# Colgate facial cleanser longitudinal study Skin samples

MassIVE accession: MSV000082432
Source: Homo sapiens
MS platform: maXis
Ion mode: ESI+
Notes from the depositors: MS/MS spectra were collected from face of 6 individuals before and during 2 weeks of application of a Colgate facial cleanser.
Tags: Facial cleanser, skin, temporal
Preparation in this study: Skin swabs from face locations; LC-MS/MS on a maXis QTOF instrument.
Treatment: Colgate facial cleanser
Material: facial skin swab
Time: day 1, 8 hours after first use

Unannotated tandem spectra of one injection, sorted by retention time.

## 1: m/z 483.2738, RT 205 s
[85.068 201], [87.044 218], [89.058 444], [127.068 186], [133.086 999], [167.077 344], [169.047 173], [177.112 648], [179.075 208], [185.079 193], [217.114 183], [265.095 173], [301.130 249], [309.162 183], [422.226 176], [464.202 173], [481.248 944], [483.268 542]

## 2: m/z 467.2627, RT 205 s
[127.077 193], [133.080 261], [175.077 199], [183.083 252], [197.058 230], [233.080 227], [247.057 184], [265.140 193], [291.190 233], [295.120 240], [300.026 283], [308.132 305], [329.187 202], [335.186 237], [352.220 212], [451.265 451], [465.237 999], [467.260 740]

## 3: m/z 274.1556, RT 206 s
[131.062 999], [133.100 500], [139.107 749], [154.093 599], [169.089 574], [177.130 574], [183.172 537], [189.935 649], [193.115 474], [197.114 699], [203.147 861], [206.973 537], [215.142 599], [216.065 599], [223.101 786], [230.173 749], [231.067 462], [249.102 662]

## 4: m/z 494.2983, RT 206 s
[89.060 999], [133.084 967], [139.051 122], [155.094 107], [161.116 214], [175.096 134], [175.122 122], [177.111 682], [195.195 119], [199.122 146], [217.156 118], [221.139 403], [243.150 105], [265.163 115], [283.171 156], [287.092 103], [305.134 106], [492.259 109]

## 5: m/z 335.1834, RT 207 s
[101.062 124], [114.097 141], [137.058 124], [167.068 288], [169.120 130], [178.092 119], [188.133 109], [201.063 151], [207.137 200], [242.155 192], [252.166 166], [253.175 115], [261.179 160], [278.112 119], [292.148 149], [304.189 113], [333.164 153], [335.181 999]

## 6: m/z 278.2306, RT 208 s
[83.048 570], [99.055 586], [109.104 462], [130.071 718], [181.166 603], [197.160 462], [216.083 528], [217.090 553], [219.099 405], [223.171 462], [224.168 429], [230.211 429], [232.173 594], [236.125 429], [241.191 413], [242.183 743], [243.216 586], [278.229 999]

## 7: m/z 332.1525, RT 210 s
[137.065 312], [149.059 999], [151.073 265], [153.077 218], [167.071 705], [188.073 214], [189.125 272], [215.066 236], [223.143 211], [225.097 233], [243.102 222], [261.054 261], [279.195 243], [287.122 363], [303.126 225], [313.110 309], [313.179 345], [330.234 225]

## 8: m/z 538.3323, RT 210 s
[89.061 240], [91.079 58], [109.063 61], [131.072 57], [133.086 999], [134.090 84], [177.112 745], [221.137 138], [239.148 63], [265.161 62], [276.171 55], [283.183 75], [309.193 67], [353.217 91], [372.220 100], [397.242 95], [427.254 55], [536.287 67]

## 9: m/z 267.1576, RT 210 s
[95.081 66], [105.035 143], [129.095 72], [162.133 117], [168.144 119], [185.126 54], [197.146 62], [223.172 55], [232.133 54], [248.140 40], [249.061 88], [249.145 139], [251.169 145], [263.984 89], [267.155 999]

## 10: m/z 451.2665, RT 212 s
[133.085 48], [149.096 57], [167.108 96], [191.082 49], [205.114 69], [249.104 50], [252.121 49], [281.081 53], [303.079 60], [335.150 53], [342.110 53], [391.127 52], [393.202 91], [405.257 54], [407.232 61], [417.264 53], [449.254 282], [451.267 999]

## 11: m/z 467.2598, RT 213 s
[133.085 222], [169.096 121], [169.121 112], [173.093 138], [175.077 126], [180.085 138], [235.077 130], [249.155 116], [281.171 147], [307.153 145], [348.127 148], [407.243 123], [419.261 116], [447.249 143], [450.295 135], [465.203 249], [465.249 694], [467.255 999]

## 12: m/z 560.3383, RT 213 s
[89.060 461], [117.089 304], [133.089 999], [167.072 317], [177.112 624], [178.113 267], [194.156 215], [197.094 234], [212.100 209], [221.136 350], [231.136 237], [239.154 212], [243.132 206], [265.161 292], [356.694 261], [435.259 240], [441.170 286], [508.044 243]

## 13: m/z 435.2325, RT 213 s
[87.046 186], [109.064 194], [133.086 192], [154.063 174], [157.085 179], [162.133 184], [180.095 212], [181.052 256], [191.116 171], [211.051 199], [219.146 222], [249.143 199], [260.048 166], [265.143 171], [403.153 202], [433.223 299], [433.264 204], [435.232 999]

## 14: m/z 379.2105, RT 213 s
[111.047 305], [115.070 293], [163.116 309], [177.089 301], [177.104 289], [183.143 273], [203.025 309], [209.074 317], [229.076 285], [241.109 273], [247.114 530], [247.148 277], [260.148 281], [263.164 317], [283.088 353], [313.181 305], [377.198 289], [379.206 999]

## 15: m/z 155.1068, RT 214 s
[85.026 86], [91.057 71], [95.083 698], [96.089 40], [99.079 96], [109.103 245], [110.071 53], [113.053 150], [119.084 156], [123.958 32], [127.111 102], [137.091 186], [155.105 999]

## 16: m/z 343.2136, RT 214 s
[99.045 174], [107.084 184], [109.062 208], [136.064 176], [155.106 171], [161.058 224], [163.078 772], [165.090 198], [181.051 999], [189.113 342], [207.100 166], [237.046 216], [240.132 211], [249.181 387], [264.118 198], [299.089 182], [305.190 251], [324.218 163]

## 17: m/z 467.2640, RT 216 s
[95.064 129], [108.052 104], [173.075 106], [183.064 110], [186.150 125], [213.042 130], [227.141 107], [252.087 146], [254.138 110], [262.126 117], [279.166 113], [309.162 164], [365.154 123], [411.245 109], [449.242 180], [465.244 830], [465.282 162], [467.261 999]

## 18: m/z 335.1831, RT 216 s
[149.058 78], [153.086 74], [160.120 52], [168.077 104], [176.068 126], [189.120 55], [192.095 80], [211.093 64], [222.071 59], [223.084 37], [245.073 48], [249.142 54], [277.002 55], [293.108 41], [311.196 72], [319.183 46], [333.163 58], [335.181 999]

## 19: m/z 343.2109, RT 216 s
[153.060 168], [163.077 747], [177.089 149], [181.051 999], [183.106 162], [189.110 233], [193.087 171], [200.064 214], [208.104 203], [221.114 195], [233.191 227], [267.098 254], [291.192 179], [299.139 284], [307.163 425], [309.214 233], [325.104 152], [341.203 184]

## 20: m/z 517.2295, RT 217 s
[108.049 126], [137.043 778], [143.103 101], [163.113 116], [193.081 92], [203.138 282], [221.067 120], [221.158 154], [243.058 105], [246.113 113], [327.158 105], [347.169 99], [351.220 126], [381.186 339], [382.184 138], [466.261 117], [480.257 122], [517.233 999]

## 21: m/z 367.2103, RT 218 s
[99.042 131], [109.064 125], [151.037 94], [165.088 129], [169.083 212], [171.116 150], [179.103 94], [183.104 196], [207.152 85], [249.075 101], [249.110 195], [251.128 128], [263.124 165], [291.121 153], [349.196 165], [365.134 295], [365.196 714], [367.206 999]

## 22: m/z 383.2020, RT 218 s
[80.021 88], [123.041 182], [133.103 112], [141.052 99], [147.114 96], [166.096 125], [169.071 105], [169.094 87], [205.085 91], [249.110 90], [267.107 88], [290.186 87], [320.194 90], [323.185 87], [327.073 91], [381.185 269], [381.221 203], [383.203 999]

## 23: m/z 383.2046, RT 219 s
[80.024 181], [95.048 159], [101.096 140], [121.094 173], [123.041 802], [167.114 327], [167.141 149], [183.098 149], [191.145 146], [220.065 146], [233.145 178], [243.141 170], [267.124 167], [301.169 213], [308.199 178], [367.043 178], [381.188 597], [383.203 999]

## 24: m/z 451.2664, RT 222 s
[104.081 59], [133.085 139], [134.081 63], [170.086 60], [193.114 61], [221.143 71], [228.131 67], [237.101 126], [265.141 73], [281.137 64], [297.172 60], [335.178 61], [397.287 60], [433.261 100], [435.278 65], [449.245 157], [449.295 94], [451.260 999]

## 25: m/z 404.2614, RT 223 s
[123.082 255], [133.083 223], [166.083 294], [167.059 353], [173.110 321], [179.073 325], [195.106 235], [197.155 255], [233.117 313], [249.114 274], [258.103 227], [291.190 235], [325.215 247], [367.212 255], [367.246 294], [370.196 243], [387.225 266], [404.263 999]

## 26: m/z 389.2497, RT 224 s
[139.051 45], [167.099 35], [177.052 46], [180.077 42], [187.108 42], [203.121 42], [235.095 51], [247.181 44], [249.100 49], [255.208 45], [271.166 68], [303.178 37], [318.217 36], [351.253 36], [352.222 47], [357.130 44], [387.139 86], [389.250 999]

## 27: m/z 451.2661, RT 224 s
[133.090 207], [149.084 140], [161.118 168], [177.063 152], [177.112 146], [215.142 326], [226.103 164], [228.128 201], [246.159 168], [251.104 231], [261.126 174], [287.132 142], [319.200 162], [335.210 144], [432.206 166], [435.274 233], [449.204 195], [449.272 999]

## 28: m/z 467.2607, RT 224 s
[99.044 147], [103.039 316], [133.084 637], [137.082 138], [151.034 150], [177.109 276], [191.087 186], [215.131 212], [239.088 129], [269.075 138], [296.156 128], [317.130 131], [351.177 141], [352.179 121], [449.269 216], [449.300 129], [465.264 735], [467.264 999]

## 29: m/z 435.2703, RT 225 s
[137.098 72], [151.061 78], [166.051 73], [192.085 70], [193.088 73], [199.145 89], [233.080 73], [249.171 72], [277.147 92], [330.116 70], [341.060 90], [380.206 74], [399.249 74], [401.179 72], [417.278 99], [433.215 174], [433.258 117], [435.271 999]

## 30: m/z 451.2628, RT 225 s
[121.110 89], [123.079 64], [125.104 75], [159.118 92], [209.085 117], [221.136 82], [267.127 89], [273.107 76], [333.204 95], [335.185 186], [373.196 78], [393.227 110], [415.241 100], [415.270 65], [431.226 93], [449.228 237], [449.261 297], [451.265 999]

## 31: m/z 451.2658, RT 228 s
[100.114 67], [139.110 86], [169.083 63], [183.144 70], [251.127 140], [293.137 72], [321.179 71], [334.167 63], [335.193 73], [353.158 70], [393.220 67], [413.209 70], [431.225 82], [431.276 66], [433.252 83], [449.246 203], [449.304 102], [451.263 999]

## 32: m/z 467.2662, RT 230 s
[128.080 232], [139.051 480], [165.072 207], [169.090 221], [173.131 197], [211.141 226], [227.126 178], [235.125 181], [267.119 199], [269.100 199], [269.167 183], [295.144 199], [341.241 186], [351.175 358], [449.249 401], [450.261 181], [464.272 248], [465.257 999]

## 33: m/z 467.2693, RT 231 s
[139.053 106], [167.106 82], [175.114 163], [177.135 99], [178.129 87], [193.122 81], [215.140 93], [251.125 87], [299.083 80], [316.235 84], [319.155 102], [447.242 102], [449.250 81], [451.271 104], [465.199 108], [465.235 256], [465.270 302], [467.273 999]

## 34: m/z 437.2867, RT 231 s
[99.037 40], [137.060 42], [168.082 38], [188.099 68], [207.116 40], [209.084 48], [209.156 59], [237.116 40], [258.093 38], [261.104 38], [270.077 48], [294.138 49], [337.177 42], [417.201 59], [417.257 40], [435.230 164], [435.273 379], [437.286 999]

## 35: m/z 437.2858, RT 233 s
[133.081 32], [177.110 68], [181.050 32], [189.118 34], [190.130 33], [217.121 36], [234.087 77], [238.119 40], [243.122 36], [249.158 40], [250.134 33], [253.075 39], [360.241 33], [380.243 34], [419.222 38], [435.186 36], [435.266 220], [437.286 999]

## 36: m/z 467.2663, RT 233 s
[95.049 54], [97.098 54], [177.110 106], [185.079 58], [193.161 77], [195.138 77], [251.126 149], [259.084 61], [265.145 111], [307.148 52], [344.205 54], [372.174 67], [405.219 71], [424.267 53], [447.247 76], [464.228 71], [465.250 478], [467.272 999]

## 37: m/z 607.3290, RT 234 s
[79.052 143], [86.098 133], [95.058 133], [113.057 154], [132.090 129], [152.116 128], [153.094 136], [167.081 207], [167.104 144], [177.111 257], [197.090 153], [219.127 123], [238.035 139], [381.242 144], [449.228 133], [459.206 176], [605.323 186], [607.330 999]

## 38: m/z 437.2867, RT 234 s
[87.045 47], [135.083 49], [151.077 54], [175.150 50], [237.107 64], [251.157 79], [256.089 49], [281.045 50], [331.181 53], [377.235 69], [393.220 49], [399.258 49], [419.283 147], [420.271 62], [421.232 48], [435.233 167], [435.271 355], [437.285 999]

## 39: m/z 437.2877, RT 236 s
[135.086 57], [167.105 75], [177.109 71], [209.085 99], [211.138 73], [227.080 57], [249.082 60], [315.190 92], [337.140 80], [347.171 60], [397.200 67], [400.269 51], [417.235 91], [419.244 68], [435.178 51], [435.232 160], [435.275 457], [437.288 999]

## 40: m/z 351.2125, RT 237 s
[107.083 143], [124.087 137], [175.155 117], [185.106 141], [186.141 145], [209.121 119], [209.153 143], [232.221 141], [251.102 121], [251.126 242], [273.178 119], [291.153 212], [291.195 117], [305.176 139], [315.193 141], [333.111 190], [349.165 133], [349.197 999]

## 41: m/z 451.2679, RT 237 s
[111.080 95], [124.042 101], [137.056 95], [165.090 122], [221.109 88], [223.094 144], [225.112 117], [236.117 89], [251.132 151], [259.132 88], [278.141 104], [311.099 90], [329.100 107], [401.207 89], [417.273 93], [433.246 122], [449.252 513], [451.261 999]

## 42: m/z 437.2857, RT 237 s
[99.039 60], [123.047 66], [181.057 59], [189.101 56], [221.140 60], [245.101 74], [263.163 90], [275.161 62], [290.139 61], [323.212 72], [353.167 70], [362.152 59], [417.268 79], [419.258 68], [421.189 59], [435.232 399], [435.269 343], [437.288 999]

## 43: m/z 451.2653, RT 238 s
[123.076 56], [165.091 56], [183.095 55], [192.104 55], [209.081 70], [235.126 56], [249.110 60], [272.057 65], [293.179 55], [293.216 59], [318.127 56], [335.180 59], [351.213 62], [431.256 69], [433.251 98], [449.210 122], [449.256 437], [451.266 999]

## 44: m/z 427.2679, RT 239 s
[99.044 65], [159.125 64], [165.089 70], [167.067 61], [209.111 79], [225.108 121], [232.104 62], [242.139 63], [245.131 62], [266.175 114], [281.131 78], [309.106 64], [333.227 60], [364.212 71], [393.224 98], [407.246 72], [409.285 83], [427.266 999]

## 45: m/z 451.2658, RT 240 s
[127.109 57], [139.051 140], [193.117 58], [193.153 57], [223.124 66], [245.092 67], [279.101 57], [328.187 57], [335.181 130], [347.193 56], [369.129 65], [391.210 72], [393.185 58], [421.178 69], [432.242 56], [433.250 153], [449.252 520], [451.263 999]

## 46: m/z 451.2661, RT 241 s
[85.066 59], [175.031 60], [224.102 64], [265.135 58], [309.137 80], [314.210 62], [334.137 71], [335.183 164], [336.188 76], [339.146 114], [349.193 113], [363.214 75], [377.193 74], [393.217 128], [415.250 100], [431.242 78], [449.248 455], [451.266 999]

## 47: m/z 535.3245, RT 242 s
[133.086 734], [149.032 253], [166.094 395], [177.115 841], [188.099 268], [210.119 250], [221.139 476], [261.114 372], [279.155 238], [295.097 232], [303.159 288], [319.186 288], [334.116 253], [338.112 253], [419.243 294], [429.086 244], [533.279 999], [533.307 898]

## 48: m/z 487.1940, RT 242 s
[177.054 52], [178.062 60], [261.111 114], [325.143 999], [326.146 229]

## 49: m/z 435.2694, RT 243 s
[95.048 32], [123.076 59], [143.105 32], [167.078 41], [183.065 68], [209.074 32], [211.045 33], [225.109 35], [234.116 30], [257.077 37], [289.161 31], [297.080 32], [350.676 29], [415.236 45], [417.279 40], [433.214 64], [433.266 62], [435.271 999]

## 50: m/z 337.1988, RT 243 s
[93.071 64], [109.062 78], [125.100 73], [127.036 65], [161.096 76], [173.023 71], [181.085 64], [211.168 76], [259.176 87], [301.139 88], [309.197 75], [310.083 66], [314.132 77], [319.160 186], [335.147 84], [335.171 171], [335.219 127], [337.196 999]

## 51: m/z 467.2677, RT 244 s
[121.040 29], [133.087 64], [159.100 28], [201.082 28], [209.114 27], [221.079 27], [228.124 28], [251.123 98], [255.139 35], [265.139 35], [355.172 28], [419.257 27], [431.254 41], [449.267 161], [450.263 59], [465.207 29], [465.259 161], [467.269 999]

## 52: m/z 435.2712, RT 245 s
[77.040 46], [99.042 54], [101.055 39], [127.071 60], [151.077 45], [203.066 46], [215.121 49], [220.122 49], [277.146 63], [299.181 52], [335.177 79], [336.228 45], [384.221 41], [401.214 54], [417.213 108], [417.258 56], [433.261 118], [435.271 999]

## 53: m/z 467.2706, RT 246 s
[125.059 36], [161.099 48], [178.112 38], [193.122 40], [199.136 39], [211.133 40], [241.201 38], [251.127 129], [261.110 56], [277.080 39], [323.163 41], [349.163 46], [349.197 40], [371.225 48], [449.264 250], [450.258 56], [465.261 121], [467.273 999]

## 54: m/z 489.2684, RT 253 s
[95.084 679], [107.050 624], [111.083 640], [119.092 609], [165.126 617], [183.080 687], [189.122 749], [227.134 617], [228.137 702], [229.135 905], [245.143 601], [283.151 593], [301.164 882], [307.148 679], [342.150 773], [370.191 632], [453.234 632], [487.262 999]

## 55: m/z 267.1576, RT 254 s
[97.103 107], [129.089 80], [162.101 117], [163.108 78], [165.162 81], [181.122 101], [184.074 90], [185.117 107], [193.113 94], [207.208 114], [215.181 101], [231.137 93], [245.043 63], [249.149 65], [249.178 106], [251.165 91], [265.150 52], [267.156 999]

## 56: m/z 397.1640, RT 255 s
[88.073 60], [109.098 68], [163.037 75], [169.049 60], [175.038 402], [189.091 115], [195.099 82], [245.120 922], [246.117 207], [277.104 60], [303.187 61], [327.091 212], [328.091 71], [378.269 68], [395.203 127], [395.247 125], [395.274 113], [397.166 999]

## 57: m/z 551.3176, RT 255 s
[117.090 288], [151.077 209], [167.071 220], [177.109 317], [184.070 541], [207.101 185], [247.157 242], [267.148 180], [334.200 306], [335.177 321], [391.205 227], [393.224 183], [531.254 207], [548.301 339], [549.279 431], [549.308 689], [549.358 224], [551.317 999]

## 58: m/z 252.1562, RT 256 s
[95.046 729], [109.098 770], [123.081 635], [151.075 864], [176.085 931], [180.135 918], [207.178 999], [233.148 149], [235.171 567]

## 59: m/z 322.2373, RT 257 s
[113.060 116], [154.052 130], [161.129 188], [167.065 125], [173.099 121], [177.084 118], [201.084 110], [217.142 132], [221.111 116], [233.109 141], [235.128 150], [247.253 121], [253.186 127], [275.092 163], [290.211 201], [306.220 145], [320.189 112], [322.234 999]

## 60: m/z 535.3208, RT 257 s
[107.049 121], [120.070 137], [135.120 121], [163.106 119], [229.114 115], [251.124 122], [295.106 115], [297.112 132], [309.156 282], [311.112 141], [317.182 115], [327.144 157], [419.239 167], [499.267 128], [517.327 119], [533.255 127], [533.304 327], [535.322 999]

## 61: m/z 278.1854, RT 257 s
[97.104 180], [105.074 151], [109.062 96], [121.065 103], [127.080 230], [135.109 92], [143.090 80], [162.061 80], [165.126 125], [173.120 117], [189.112 88], [195.103 95], [199.132 112], [217.142 999], [218.147 231], [233.132 80], [237.112 103], [278.185 439]

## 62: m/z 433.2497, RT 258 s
[125.095 216], [143.105 132], [166.079 145], [171.143 144], [187.115 153], [203.130 142], [209.083 193], [211.115 163], [217.144 999], [218.147 187], [222.114 132], [223.099 134], [227.128 356], [229.141 189], [245.138 484], [250.112 140], [415.241 240], [431.238 391]

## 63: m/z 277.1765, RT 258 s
[97.064 98], [117.065 94], [125.093 70], [126.099 98], [175.070 66], [175.142 73], [183.113 81], [184.113 72], [199.136 72], [201.135 80], [202.128 65], [209.040 85], [213.159 112], [217.143 999], [218.148 81], [232.137 112], [233.137 102], [277.180 98]

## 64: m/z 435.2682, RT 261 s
[127.073 75], [133.105 119], [153.087 80], [183.067 78], [185.093 87], [189.130 79], [195.105 107], [209.183 78], [237.106 75], [259.212 87], [311.101 68], [330.272 94], [353.081 72], [381.237 96], [419.271 77], [433.222 194], [433.259 131], [435.269 999]

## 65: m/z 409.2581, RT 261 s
[121.065 999], [125.098 587], [155.103 619], [171.126 492], [249.182 404], [257.052 603], [258.078 563], [277.143 634], [277.215 476], [280.083 523], [299.198 523], [311.235 444], [319.191 539], [332.195 452], [389.256 555], [389.470 460], [393.229 523], [407.240 880]

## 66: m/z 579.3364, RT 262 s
[89.061 126], [102.069 82], [133.084 184], [164.103 76], [177.111 300], [183.144 87], [191.027 78], [221.135 162], [251.124 102], [267.156 78], [283.175 140], [351.171 96], [365.230 76], [475.252 92], [558.172 73], [576.339 120], [577.336 225], [579.339 999]

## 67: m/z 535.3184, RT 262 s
[131.056 96], [139.047 93], [184.070 95], [217.078 118], [225.139 105], [229.150 120], [251.124 124], [291.154 245], [295.219 95], [309.170 120], [331.189 170], [333.203 199], [389.234 95], [419.238 101], [422.225 116], [533.255 202], [533.304 572], [535.323 999]

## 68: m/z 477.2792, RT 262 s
[83.047 152], [94.062 172], [107.083 161], [137.057 179], [137.102 154], [161.100 177], [164.115 150], [181.116 161], [193.119 197], [215.146 147], [247.130 145], [250.106 172], [273.140 147], [281.071 143], [283.130 174], [335.180 231], [475.264 818], [477.280 999]

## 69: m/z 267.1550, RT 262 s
[81.069 790], [123.114 641], [155.107 703], [165.094 592], [185.131 568], [191.109 752], [218.042 555], [233.162 962], [235.885 247], [249.115 605], [249.147 617], [250.196 999], [265.135 494]

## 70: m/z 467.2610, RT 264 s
[91.051 240], [95.091 186], [99.044 518], [109.064 186], [111.081 274], [121.065 274], [167.107 196], [183.093 203], [191.107 230], [209.155 217], [228.113 454], [352.170 193], [384.208 193], [410.255 193], [433.324 234], [465.255 837], [465.289 908], [467.266 999]

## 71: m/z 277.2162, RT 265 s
[91.054 227], [119.081 184], [133.109 242], [135.042 256], [135.113 292], [175.111 195], [184.147 184], [205.099 123], [221.163 321], [236.075 90], [257.186 177], [259.173 999], [259.204 173], [261.145 151], [268.203 108], [269.292 65], [275.201 422], [277.220 750]

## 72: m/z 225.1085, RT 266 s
[109.102 141], [117.925 17], [137.069 80], [143.101 67], [151.114 101], [207.103 130], [225.107 999]

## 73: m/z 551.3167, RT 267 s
[89.059 189], [133.085 258], [166.065 168], [175.095 237], [195.106 155], [233.136 138], [251.123 159], [263.140 170], [268.145 142], [335.184 364], [337.111 155], [359.148 174], [425.267 145], [531.279 157], [548.365 235], [549.299 662], [549.355 442], [551.321 999]

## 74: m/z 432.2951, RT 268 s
[109.098 594], [118.050 941], [123.051 677], [141.086 528], [175.109 611], [189.089 999], [197.115 454], [226.145 603], [237.214 553], [245.131 883], [259.106 603], [311.200 644], [319.139 561], [373.222 660], [377.251 487], [394.310 454], [395.291 735], [415.246 603]
